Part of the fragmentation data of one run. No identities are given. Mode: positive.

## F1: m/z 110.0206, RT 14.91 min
| m/z | rel. int. |
|---|---|
| 87.005 | 100 |
| 96.010 | 51 |
| 99.014 | 39 |
| 78.000 | 14 |
| 98.015 | 7 |
| 86.007 | 5 |
| 99.948 | 5 |
| 105.015 | 5 |
| 110.022 | 4 |
| 97.012 | 4 |

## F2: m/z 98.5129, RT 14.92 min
| m/z | rel. int. |
|---|---|
| 87.005 | 100 |
| 96.010 | 58 |
| 78.001 | 15 |
| 86.008 | 15 |
| 82.999 | 4 |
| 97.010 | 4 |

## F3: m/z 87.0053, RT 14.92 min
| m/z | rel. int. |
|---|---|
| 87.006 | 100 |
| 82.003 | 69 |
| 77.001 | 55 |

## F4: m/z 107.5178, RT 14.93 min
| m/z | rel. int. |
|---|---|
| 86.007 | 100 |
| 95.012 | 32 |
| 93.021 | 31 |
| 87.004 | 20 |
| 77.001 | 9 |
| 105.028 | 9 |
| 88.954 | 8 |
| 84.017 | 8 |
| 94.020 | 8 |
| 97.953 | 8 |
| 99.925 | 8 |
| 96.042 | 8 |
| 90.946 | 7 |

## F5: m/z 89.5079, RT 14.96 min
| m/z | rel. int. |
|---|---|
| 87.005 | 100 |
| 78.000 | 11 |
| 86.008 | 9 |

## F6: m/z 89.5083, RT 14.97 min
| m/z | rel. int. |
|---|---|
| 87.005 | 100 |
| 78.001 | 11 |
| 86.008 | 7 |

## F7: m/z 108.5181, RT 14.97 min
| m/z | rel. int. |
|---|---|
| 87.006 | 100 |
| 96.010 | 35 |
| 99.949 | 25 |
| 78.001 | 17 |
| 86.008 | 13 |
| 90.949 | 11 |
| 97.010 | 5 |

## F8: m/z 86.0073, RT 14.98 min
| m/z | rel. int. |
|---|---|
| 86.008 | 100 |
| 77.999 | 38 |
| 82.978 | 21 |

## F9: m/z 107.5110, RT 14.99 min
| m/z | rel. int. |
|---|---|
| 87.006 | 100 |
| 96.011 | 39 |
| 78.001 | 15 |
| 99.949 | 8 |
| 86.008 | 7 |

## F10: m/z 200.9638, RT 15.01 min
| m/z | rel. int. |
|---|---|
| 118.942 | 100 |
| 136.953 | 62 |
| 177.954 | 47 |
| 116.972 | 43 |
| 175.985 | 40 |
| 195.965 | 39 |
| 177.978 | 38 |
| 159.945 | 36 |
| 157.974 | 35 |
| 176.972 | 35 |
| 128.947 | 27 |
| 98.976 | 24 |
| 159.971 | 23 |
| 178.976 | 21 |
| 114.972 | 20 |
| 115.978 | 19 |
| 158.962 | 17 |
| 132.966 | 16 |
| 131.974 | 16 |
| 90.949 | 15 |
| 117.933 | 11 |
| 160.967 | 11 |

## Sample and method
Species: Mus musculus
Instrument: maXis
Run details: time: 6 months; strain: C57Bl/6; method: reverse phase C18, ESI positive, maXis Impact HD; treatment: high-fat diet; extract: ethanol-water (9:1); antibiotics: none; genotype: Iga knockout; material: feces; health: NASH, obesity, no IgA
Title: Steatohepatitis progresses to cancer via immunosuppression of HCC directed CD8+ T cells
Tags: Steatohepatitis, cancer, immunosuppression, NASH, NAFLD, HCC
